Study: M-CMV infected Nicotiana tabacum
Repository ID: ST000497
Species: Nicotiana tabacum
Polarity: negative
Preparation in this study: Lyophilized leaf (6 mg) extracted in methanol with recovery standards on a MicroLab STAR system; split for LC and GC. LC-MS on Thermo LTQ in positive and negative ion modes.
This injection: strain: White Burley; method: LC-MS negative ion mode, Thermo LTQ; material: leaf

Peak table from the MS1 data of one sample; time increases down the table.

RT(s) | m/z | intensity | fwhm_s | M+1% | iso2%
41 | 222.1 | 2.9e4 | 2 | - | -
41 | 167.2 | 2.4e4 | 2 | - | -
41 | 184.2 | 2.2e4 | 3 | - | -
41 | 232.1 | 2.2e4 | 4 | - | -
41 | 329.1 | 2.1e4 | 4 | - | -
41 | 88.1 | 1.9e4 | 7 | - | -
41 | 305.3 | 1.8e4 | 2 | - | -
41 | 168.2 | 1.5e4 | 3 | 19 | -
41 | 410.2 | 1.5e4 | 2 | - | -
41 | 224.1 | 1.4e4 | 3 | - | -
41 | 550.0 | 1.2e4 | 2 | 39 | -
41 | 369.1 | 1.1e4 | 2 | - | -
41 | 395.1 | 8.4e3 | 2 | 44 | -
41 | 133.0 | 1.1e5 | 5 | - | -
41 | 366.1 | 9.3e4 | 2 | 24 | -
41 | 359.0 | 3.8e4 | 2 | 30 | 11
41 | 404.0 | 2.8e4 | 3 | - | -
41 | 341.2 | 1.9e4 | 3 | 30 | -
41 | 173.1 | 1.9e4 | 4 | - | -
41 | 215.1 | 1.7e4 | 3 | 19 | -
41 | 403.1 | 1.0e4 | 3 | - | -
41 | 230.0 | 9.8e3 | 3 | - | -
41 | 311.1 | 9.7e3 | 3 | 28 | -
41 | 166.2 | 8.5e3 | 5 | - | -
41 | 556.3 | 8.1e3 | 4 | - | -
41 | 179.1 | 6.2e5 | 3 | 7 | 2
41 | 225.1 | 1.7e4 | 3 | - | -
41 | 143.1 | 1.4e4 | 3 | - | -
41 | 151.1 | 1.1e4 | 3 | - | -
42 | 242.1 | 4.9e4 | 4 | 9 | 4
42 | 278.9 | 2.4e4 | 4 | - | -
42 | 226.0 | 1.9e4 | 3 | - | -
42 | 164.1 | 1.4e4 | 4 | - | -
42 | 397.0 | 1.3e4 | 3 | - | -
42 | 121.0 | 1.2e4 | 24 | - | -
42 | 87.0 | 4.0e4 | 3 | - | -
42 | 207.9 | 3.6e4 | 2 | - | -
42 | 89.1 | 3.6e4 | 14 | - | -
42 | 129.1 | 1.9e4 | 9 | - | -
42 | 175.1 | 1.7e4 | 2 | - | -
42 | 101.1 | 1.6e4 | 13 | - | -
43 | 128.1 | 2.6e4 | 2 | - | -
43 | 364.1 | 1.6e4 | 2 | - | -
43 | 337.2 | 1.2e4 | 2 | 22 | 20
43 | 134.1 | 9.3e3 | 8 | - | -
43 | 368.1 | 8.6e3 | 3 | - | -
43 | 154.1 | 4.0e4 | 2 | 13 | 4
43 | 103.0 | 1.5e4 | 4 | - | -
44 | 135.0 | 1.0e5 | 3 | 8 | 11
44 | 91.1 | 3.9e4 | 3 | - | -
44 | 153.0 | 7.7e3 | 4 | - | -
44 | 160.9 | 1.3e5 | 8 | - | -
44 | 114.1 | 3.3e4 | 3 | - | -
44 | 355.2 | 1.3e4 | 4 | - | -
45 | 259.0 | 8.7e3 | 3 | - | -
45 | 260.1 | 8.0e3 | 3 | - | -
45 | 415.2 | 8.1e4 | 2 | 19 | 6
45 | 453.1 | 1.6e4 | 2 | 21 | 16
46 | 253.0 | 4.2e4 | 2 | 16 | -
46 | 119.0 | 2.3e4 | 23 | - | -
46 | 437.1 | 9.2e3 | 2 | 33 | -
46 | 160.3 | 2.0e4 | 3 | - | -
47 | 158.1 | 9.9e3 | 3 | - | -
47 | 284.1 | 8.6e3 | 3 | - | -
49 | 188.1 | 1.6e4 | 2 | - | -
49 | 173.1 | 1.8e4 | 3 | - | -
49 | 341.1 | 1.1e5 | 2 | 14 | 3
49 | 363.1 | 1.1e4 | 2 | 38 | 21
49 | 422.9 | 8.1e3 | 4 | 27 | -
52 | 116.1 | 5.4e4 | 3 | - | -
53 | 311.0 | 1.5e4 | 2 | 15 | -
53 | 174.0 | 9.5e3 | 3 | - | -
54 | 304.0 | 8.2e3 | 2 | - | -
55 | 222.7 | 1.3e4 | 22 | - | -
57 | 329.1 | 1.6e4 | 2 | 16 | 7
59 | 122.1 | 9.3e3 | 3 | - | -
61 | 197.1 | 2.5e4 | 2 | 10 | -
62 | 395.0 | 2.7e4 | 2 | 18 | 8
62 | 305.0 | 1.1e4 | 2 | 12 | -
64 | 151.0 | 3.6e5 | 2 | 7 | 5
64 | 208.9 | 2.0e4 | 3 | 23 | 24
64 | 343.1 | 1.5e4 | 2 | 24 | 28
65 | 148.1 | 8.9e3 | 2 | - | -
67 | 279.0 | 8.2e3 | 2 | 12 | -
70 | 330.1 | 1.1e4 | 2 | 16 | -
71 | 246.9 | 5.3e4 | 2 | 11 | -
71 | 218.0 | 1.6e5 | 2 | 10 | 6
71 | 309.2 | 8.8e3 | 2 | 20 | -
72 | 180.0 | 5.6e4 | 5 | 11 | -
72 | 168.0 | 5.2e4 | 2 | 10 | -
74 | 150.0 | 1.8e4 | 4 | - | -
74 | 187.0 | 1.2e4 | 2 | - | -
75 | 242.0 | 1.6e4 | 3 | 14 | -
76 | 244.0 | 2.5e4 | 2 | 13 | 6
80 | 328.9 | 2.2e4 | 1 | 15 | 4
82 | 243.1 | 5.2e5 | 2 | 10 | 2
82 | 315.0 | 3.1e5 | 2 | 14 | 3
82 | 558.9 | 5.7e4 | 2 | 24 | 6
82 | 487.0 | 4.4e4 | 2 | 21 | 4
82 | 283.2 | 1.6e4 | 2 | 25 | 25
82 | 304.9 | 1.5e4 | 2 | - | -
82 | 111.0 | 1.4e4 | 2 | - | -
83 | 399.2 | 8.4e3 | 2 | 35 | 20
83 | 133.0 | 6.6e5 | 2 | 6 | -
83 | 306.1 | 2.2e4 | 3 | 33 | 17
83 | 377.1 | 1.3e4 | 2 | 19 | 10
83 | 279.1 | 1.2e4 | 3 | 11 | -
83 | 191.1 | 9.0e3 | 3 | - | -
84 | 130.1 | 1.4e5 | 2 | 9 | -
84 | 344.1 | 7.6e3 | 1 | 24 | -
86 | 218.1 | 1.3e5 | 1 | 11 | 2
86 | 355.0 | 2.3e4 | 2 | 18 | -
86 | 315.0 | 2.5e4 | 2 | 16 | -
86 | 237.0 | 1.3e4 | 2 | 10 | -
86 | 421.2 | 7.6e3 | 1 | 23 | -
87 | 242.9 | 6.8e4 | 2 | 12 | 6
87 | 346.1 | 3.3e4 | 2 | 12 | -
87 | 285.1 | 2.1e4 | 2 | 15 | -
88 | 166.0 | 1.1e4 | 3 | - | -
89 | 249.9 | 2.0e4 | 2 | 16 | 3
90 | 285.1 | 7.4e4 | 2 | 16 | 3
90 | 142.1 | 2.5e4 | 2 | - | -
92 | 515.2 | 1.1e4 | 2 | 24 | 5
94 | 285.0 | 8.3e4 | 2 | 12 | 2
95 | 385.2 | 3.1e4 | 1 | 16 | 5
95 | 138.0 | 1.4e4 | 2 | - | -
95 | 282.1 | 1.9e4 | 2 | - | -
96 | 299.1 | 1.8e5 | 2 | 13 | 3
96 | 598.9 | 2.0e4 | 2 | 31 | -
96 | 250.9 | 8.1e3 | 2 | 10 | -
96 | 207.1 | 8.1e3 | 2 | 17 | -
96 | 133.9 | 4.5e5 | 2 | 8 | -
96 | 197.0 | 2.3e4 | 2 | 9 | -
97 | 293.2 | 1.7e4 | 2 | 13 | -
97 | 353.1 | 1.2e4 | 3 | 20 | -
98 | 232.1 | 1.6e4 | 2 | 16 | 4
98 | 331.1 | 6.7e4 | 2 | 15 | 3
99 | 446.2 | 8.6e3 | 1 | - | -
100 | 293.1 | 2.7e4 | 2 | 16 | -
102 | 301.0 | 8.6e3 | 2 | 13 | -
103 | 136.0 | 1.9e4 | 4 | - | -
103 | 330.1 | 2.1e4 | 2 | 17 | -
103 | 328.1 | 1.3e4 | 2 | 16 | -
106 | 372.1 | 1.4e4 | 1 | 20 | 7
108 | 343.1 | 2.1e4 | 1 | 16 | -
108 | 307.2 | 1.6e4 | 2 | 18 | 5
108 | 251.1 | 9.1e3 | 2 | 16 | -
113 | 354.9 | 1.8e4 | 1 | 18 | -
115 | 172.1 | 1.8e5 | 2 | 11 | 1
115 | 171.1 | 9.6e4 | 2 | - | -
115 | 170.1 | 6.3e4 | 2 | - | -
115 | 169.1 | 2.0e4 | 2 | - | -
116 | 92.3 | 1.1e4 | 11 | - | -
117 | 164.0 | 3.5e5 | 2 | 14 | -
117 | 337.1 | 6.8e4 | 2 | 19 | 4
119 | 515.2 | 1.0e4 | 2 | 29 | -
125 | 449.2 | 9.1e3 | 2 | 20 | -
127 | 129.0 | 9.4e3 | 3 | - | -
129 | 367.1 | 9.6e4 | 2 | 19 | 4
130 | 439.4 | 1.4e4 | 2 | 31 | 19
130 | 208.1 | 1.5e6 | 2 | 12 | 2
130 | 417.2 | 2.5e5 | 1 | 27 | 5
130 | 625.7 | 7.5e4 | 2 | 23 | -
130 | 416.4 | 7.4e4 | 2 | - | -
130 | 415.4 | 1.5e4 | 2 | - | -
130 | 648.4 | 1.5e4 | 2 | - | -
130 | 649.4 | 1.1e4 | 2 | 45 | 12
130 | 254.1 | 1.0e4 | 2 | - | -
131 | 207.1 | 1.3e5 | 2 | - | -
131 | 412.1 | 1.3e4 | 2 | 27 | -
131 | 411.3 | 8.8e3 | 2 | - | -
132 | 203.1 | 4.7e5 | 2 | 12 | 1
132 | 407.0 | 4.4e4 | 2 | 26 | 6
132 | 429.3 | 7.7e3 | 2 | 35 | 12
133 | 288.9 | 8.1e3 | 2 | 15 | -
136 | 351.1 | 9.3e3 | 2 | 16 | -
137 | 368.0 | 1.3e4 | 1 | 21 | -
138 | 337.1 | 2.1e4 | 2 | 20 | 5
140 | 307.2 | 8.3e3 | 2 | 20 | -
142 | 526.0 | 1.9e4 | 2 | 26 | 7
144 | 367.9 | 2.0e4 | 2 | 19 | 7
144 | 371.2 | 1.2e4 | 2 | 20 | -
145 | 299.1 | 2.4e4 | 2 | 15 | 4
146 | 337.1 | 8.2e4 | 2 | 16 | 3
148 | 421.2 | 3.9e4 | 2 | 17 | 8
149 | 515.0 | 1.7e4 | 2 | 23 | 7
150 | 351.2 | 3.4e4 | 2 | 16 | -
152 | 352.7 | 1.3e5 | 2 | 14 | -
152 | 191.0 | 9.6e4 | 2 | 12 | -
152 | 706.8 | 3.4e4 | 1 | 30 | -
154 | 367.1 | 4.5e4 | 2 | 23 | 4
155 | 126.1 | 3.1e4 | 2 | 18 | -
155 | 285.1 | 1.8e4 | 2 | 11 | -
158 | 371.2 | 6.6e4 | 2 | 17 | 4
159 | 354.8 | 4.1e4 | 2 | - | -
159 | 191.0 | 3.4e4 | 2 | 14 | -
159 | 311.0 | 1.2e4 | 2 | - | -
161 | 431.2 | 5.2e4 | 2 | 20 | 5
161 | 319.1 | 4.3e4 | 2 | 18 | -
163 | 261.1 | 1.0e4 | 1 | 16 | -
165 | 319.1 | 2.7e4 | 1 | 18 | 9
165 | 387.1 | 1.2e4 | 2 | 20 | 11
167 | 683.1 | 9.9e3 | 2 | 37 | 19
167 | 472.3 | 2.0e4 | 2 | 25 | 5
169 | 164.1 | 1.8e4 | 4 | - | -
170 | 203.0 | 2.7e4 | 3 | 12 | -
171 | 171.0 | 4.3e4 | 4 | - | -
172 | 472.9 | 1.3e4 | 2 | 19 | -
173 | 499.1 | 9.2e3 | 2 | 43 | -
174 | 387.1 | 9.2e3 | 2 | 27 | -
175 | 686.4 | 6.4e4 | 2 | 37 | 8
176 | 282.0 | 8.7e3 | 3 | - | -
176 | 198.0 | 1.9e6 | 2 | 11 | -
176 | 200.0 | 5.9e5 | 2 | 10 | 1
176 | 396.9 | 1.6e5 | 2 | 24 | -
176 | 399.0 | 8.5e4 | 2 | 24 | -
176 | 401.1 | 4.6e4 | 2 | 19 | 5
176 | 600.1 | 1.7e4 | 2 | 20 | -
176 | 419.2 | 1.2e4 | 2 | 18 | -
176 | 293.2 | 1.2e4 | 2 | 18 | -
176 | 618.3 | 1.1e4 | 2 | 50 | -
176 | 620.3 | 1.0e4 | 2 | 29 | -
176 | 243.8 | 9.2e3 | 2 | 25 | 27
176 | 421.2 | 8.2e3 | 3 | 27 | 22
176 | 259.8 | 7.9e3 | 2 | - | -
177 | 468.0 | 3.2e4 | 2 | 26 | -
177 | 92.3 | 1.6e4 | 5 | - | -
177 | 269.1 | 3.8e4 | 2 | 20 | 5
178 | 702.3 | 6.9e4 | 2 | 37 | 10
179 | 681.0 | 5.5e4 | 1 | 32 | 9
179 | 427.1 | 9.6e3 | 2 | 30 | 12
180 | 499.1 | 1.1e4 | 3 | 28 | 10
180 | 855.2 | 1.1e4 | 2 | 44 | 10
180 | 593.3 | 1.0e4 | 2 | 36 | 7
181 | 716.2 | 1.4e4 | 2 | 55 | 15
182 | 716.4 | 2.1e4 | 4 | 36 | 10
182 | 255.2 | 2.1e4 | 2 | 18 | 4
182 | 227.1 | 9.3e3 | 2 | 21 | -
183 | 188.8 | 4.4e4 | 2 | 10 | -
183 | 215.1 | 4.4e4 | 2 | 13 | 3
183 | 190.9 | 2.8e4 | 2 | 12 | 21
185 | 686.3 | 5.0e4 | 2 | 35 | 10
185 | 385.2 | 2.2e4 | 2 | 24 | -
185 | 716.3 | 1.9e4 | 2 | 33 | -
186 | 702.3 | 4.6e4 | 2 | 32 | 11
186 | 445.2 | 8.4e3 | 2 | 29 | 10
188 | 387.1 | 2.9e4 | 2 | 24 | 4
189 | 225.0 | 8.3e3 | 2 | 17 | -
189 | 869.4 | 7.6e3 | 2 | 43 | 15
190 | 486.1 | 1.3e4 | 3 | - | -
191 | 242.1 | 4.9e5 | 2 | 13 | -
191 | 244.0 | 4.6e5 | 2 | 10 | 1
191 | 486.8 | 4.4e4 | 2 | 30 | -
191 | 484.8 | 2.3e4 | 2 | - | -
191 | 488.8 | 2.1e4 | 2 | - | -
191 | 716.3 | 1.6e4 | 4 | 42 | 17
191 | 779.8 | 8.4e3 | 3 | 42 | 12
191 | 777.8 | 7.9e3 | 3 | 74 | -
193 | 229.1 | 1.3e4 | 2 | 17 | 4
194 | 501.1 | 7.7e3 | 3 | - | -
195 | 698.4 | 5.7e4 | 2 | 37 | 12
195 | 535.2 | 6.0e4 | 3 | 32 | 8
195 | 598.1 | 7.8e3 | 3 | 30 | 9
196 | 413.3 | 1.8e4 | 2 | 21 | -
197 | 423.3 | 1.1e4 | 2 | 24 | 11
199 | 521.1 | 8.4e3 | 2 | 24 | -
201 | 821.3 | 3.7e4 | 2 | 48 | 18
202 | 417.3 | 8.1e3 | 2 | 26 | 22
207 | 449.3 | 1.1e4 | 2 | 26 | 11
208 | 837.2 | 1.2e4 | 2 | 44 | 18
208 | 454.9 | 6.7e4 | 2 | 25 | 7
208 | 411.0 | 4.3e4 | 2 | 22 | 6
210 | 519.1 | 1.1e4 | 2 | 28 | 11
212 | 647.0 | 9.7e3 | 2 | 35 | -
213 | 299.2 | 2.5e4 | 2 | 17 | 5
214 | 221.0 | 8.3e3 | 2 | - | -
214 | 92.4 | 1.0e4 | 6 | - | -
216 | 623.4 | 9.0e3 | 2 | 31 | -
217 | 835.4 | 1.1e4 | 2 | 55 | -
219 | 413.2 | 2.4e4 | 2 | 21 | -
219 | 456.8 | 1.7e4 | 2 | - | -
219 | 431.3 | 1.7e4 | 2 | 23 | -
219 | 341.3 | 8.4e3 | 2 | 19 | -
220 | 821.4 | 4.8e5 | 2 | 45 | 13
220 | 843.3 | 1.3e4 | 2 | 43 | 23
220 | 698.4 | 8.3e3 | 3 | 56 | 14
222 | 542.7 | 8.6e3 | 3 | 21 | -
223 | 481.3 | 4.1e4 | 2 | 24 | 6
225 | 341.2 | 3.1e4 | 2 | 18 | -
226 | 253.2 | 1.0e4 | 2 | - | -
227 | 517.2 | 1.1e4 | 2 | 24 | 11
228 | 461.3 | 9.2e3 | 2 | 26 | -
228 | 415.3 | 1.1e4 | 2 | 20 | -
229 | 821.3 | 8.7e3 | 2 | 30 | -
229 | 325.3 | 2.8e5 | 2 | 20 | 3
229 | 162.1 | 2.5e4 | 2 | - | -
229 | 162.9 | 9.8e3 | 2 | - | -
230 | 835.4 | 2.8e5 | 2 | 42 | 13
230 | 341.2 | 2.4e4 | 2 | 17 | -
230 | 401.3 | 1.8e4 | 2 | - | -
230 | 857.3 | 8.5e3 | 2 | 54 | 20
232 | 369.1 | 1.7e4 | 2 | 19 | -
232 | 325.3 | 2.9e4 | 2 | 21 | -
233 | 449.3 | 9.9e3 | 2 | 25 | -
234 | 805.4 | 1.7e4 | 2 | 47 | 16
234 | 542.6 | 7.9e3 | 2 | - | -
237 | 481.2 | 3.1e4 | 3 | 23 | 7
238 | 357.2 | 8.3e3 | 2 | 18 | 14
240 | 819.3 | 3.9e4 | 2 | 42 | 13
241 | 265.2 | 8.1e3 | 2 | 20 | -
242 | 993.3 | 1.9e4 | 2 | - | -
243 | 371.2 | 1.1e4 | 3 | 36 | -
245 | 242.2 | 5.5e4 | 2 | 16 | 3
249 | 325.3 | 2.3e4 | 3 | 29 | -
249 | 317.1 | 7.6e3 | 2 | - | -
250 | 158.2 | 2.3e6 | 2 | 8 | 1
250 | 805.4 | 9.7e4 | 2 | 50 | 14
250 | 449.2 | 1.0e4 | 2 | 24 | -
250 | 327.3 | 1.0e6 | 2 | 19 | 3
250 | 157.2 | 3.1e5 | 2 | - | -
250 | 654.9 | 4.5e4 | 3 | 31 | 3
251 | 156.3 | 6.2e4 | 4 | - | -
251 | 92.9 | 4.9e4 | 13 | 5 | -
251 | 155.3 | 1.5e4 | 3 | - | -
251 | 341.0 | 1.4e4 | 2 | 18 | -
251 | 349.3 | 1.1e4 | 2 | 34 | -
251 | 363.1 | 9.3e3 | 2 | - | -
252 | 323.2 | 7.7e3 | 2 | 34 | -
254 | 92.3 | 1.0e4 | 8 | - | -
256 | 341.1 | 1.2e4 | 2 | 23 | 7
256 | 327.3 | 5.5e4 | 2 | 16 | 29
257 | 821.3 | 8.6e3 | 2 | 54 | 17
257 | 835.4 | 1.3e4 | 2 | 49 | 16
259 | 281.2 | 8.4e3 | 3 | 22 | -
261 | 471.0 | 1.6e4 | 2 | 36 | 8
261 | 373.3 | 9.0e3 | 2 | 25 | -
265 | 329.3 | 4.5e5 | 2 | 20 | 3
265 | 351.3 | 8.2e3 | 2 | 18 | -
265 | 803.4 | 1.2e5 | 2 | 43 | 12
268 | 329.2 | 5.1e4 | 2 | 21 | -
268 | 353.3 | 8.3e3 | 2 | 24 | -
268 | 482.9 | 1.8e4 | 2 | 27 | 7
270 | 307.2 | 1.9e4 | 2 | 20 | -
271 | 456.4 | 1.3e4 | 2 | 25 | 7
272 | 311.2 | 2.5e4 | 2 | 30 | 9
273 | 307.2 | 8.0e3 | 2 | - | -
274 | 329.3 | 2.9e4 | 2 | 22 | -
274 | 325.2 | 1.3e4 | 2 | 22 | -
277 | 307.2 | 1.1e4 | 2 | 28 | -
281 | 309.2 | 2.4e4 | 2 | 19 | -
281 | 83.0 | 8.1e3 | 127 | - | -
283 | 157.0 | 3.1e4 | 2 | - | -
286 | 293.1 | 3.0e5 | 2 | 18 | 3
286 | 587.1 | 1.3e4 | 2 | - | -
286 | 377.0 | 1.2e4 | 2 | 22 | 5
287 | 327.3 | 8.6e3 | 2 | 35 | -
288 | 309.3 | 2.1e5 | 2 | 16 | -
290 | 447.3 | 9.0e3 | 2 | - | -
291 | 311.2 | 9.3e3 | 2 | - | -
292 | 755.3 | 9.1e3 | 4 | - | -
293 | 521.5 | 1.2e4 | 2 | 30 | -
293 | 489.2 | 1.3e4 | 2 | 22 | -
293 | 483.0 | 1.0e4 | 1 | 26 | -
293 | 197.1 | 5.7e4 | 2 | 17 | -
293 | 310.2 | 2.6e4 | 2 | - | -
295 | 397.3 | 3.9e4 | 2 | 26 | -
295 | 440.8 | 3.5e4 | 2 | 12 | 4
296 | 309.3 | 1.5e5 | 2 | - | -
296 | 311.3 | 1.7e5 | 2 | 17 | -
296 | 307.3 | 2.2e4 | 2 | - | -
296 | 801.4 | 8.6e3 | 2 | 48 | 15
297 | 277.2 | 1.1e4 | 2 | 26 | -
297 | 263.2 | 1.7e4 | 2 | 21 | -
298 | 265.2 | 3.5e4 | 2 | 19 | -
300 | 190.2 | 9.8e5 | 2 | 11 | 1
300 | 189.3 | 1.9e5 | 2 | - | -
300 | 311.3 | 1.3e5 | 3 | 21 | -
300 | 188.3 | 2.2e4 | 2 | - | -
300 | 307.2 | 1.3e4 | 2 | - | -
300 | 226.2 | 1.1e4 | 2 | - | -
300 | 291.3 | 1.2e5 | 2 | 18 | -
300 | 323.3 | 1.9e4 | 1 | 18 | -
301 | 171.2 | 1.6e4 | 2 | - | -
301 | 309.3 | 6.2e4 | 3 | 25 | -
301 | 327.2 | 8.1e3 | 2 | - | -
302 | 505.4 | 1.7e4 | 3 | 30 | 13
302 | 337.2 | 1.6e4 | 3 | 24 | -
302 | 385.1 | 7.8e3 | 2 | 23 | -
303 | 307.4 | 3.4e4 | 2 | 27 | -
303 | 491.4 | 3.3e4 | 2 | 25 | 7
303 | 428.6 | 1.8e4 | 2 | - | -
303 | 250.2 | 1.0e4 | 2 | - | -
303 | 365.4 | 1.7e4 | 1 | 26 | -
304 | 277.2 | 1.1e4 | 2 | 23 | -
304 | 485.3 | 9.9e3 | 2 | 26 | -
304 | 380.4 | 8.4e3 | 4 | - | -
306 | 447.3 | 2.5e4 | 2 | 20 | 12
307 | 365.3 | 3.0e4 | 2 | 20 | -
307 | 321.3 | 8.4e3 | 2 | - | -
308 | 529.3 | 1.0e4 | 3 | 38 | 10
